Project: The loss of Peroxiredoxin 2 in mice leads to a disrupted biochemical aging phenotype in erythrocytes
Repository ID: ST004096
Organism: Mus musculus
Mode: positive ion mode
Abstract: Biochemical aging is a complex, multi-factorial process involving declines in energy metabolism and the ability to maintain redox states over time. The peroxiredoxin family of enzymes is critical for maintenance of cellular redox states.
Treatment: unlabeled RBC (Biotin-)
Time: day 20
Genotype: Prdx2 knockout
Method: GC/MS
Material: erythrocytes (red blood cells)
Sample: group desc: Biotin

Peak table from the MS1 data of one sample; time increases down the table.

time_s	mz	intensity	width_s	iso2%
602	212.1	1.5e5	2	-
602	160.2	1.5e5	1	-
602	163.2	1.3e5	1	-
602	204.2	1.3e5	1	-
602	70.1	1.3e5	2	-
602	55.1	1.2e5	1	-
602	303.2	1.2e5	2	-
602	176.1	1.1e5	1	-
602	93.0	1.0e5	2	-
602	90.1	1.0e5	2	-
602	158.2	9.7e4	2	-
602	129.2	9.4e4	2	-
602	222.5	9.0e4	2	-
602	98.2	8.9e4	1	-
602	61.1	8.3e4	2	-
602	63.0	8.1e4	2	-
602	69.0	7.6e4	2	-
602	213.0	7.5e4	2	-
602	118.1	6.9e4	2	-
602	189.2	6.4e4	2	-
602	189.8	6.3e4	2	-
603	145.3	2.0e5	1	-
603	115.2	1.4e5	2	-
603	124.3	1.1e5	1	-
603	56.0	1.1e5	2	-
603	144.2	8.2e4	1	-
603	328.4	6.7e4	2	-
604	265.2	1.9e5	1	-
604	217.2	7.2e4	1	-
605	193.3	8.8e4	1	-
606	281.1	8.4e4	2	-
607	71.2	6.4e4	2	-
607	148.2	1.0e5	2	-
607	271.3	6.4e4	1	-
607	273.2	1.7e5	2	-
607	241.2	1.3e5	2	-
607	229.0	1.2e5	1	27
607	361.0	1.1e5	2	-
607	96.0	9.0e4	4	-
608	146.1	7.4e4	2	-
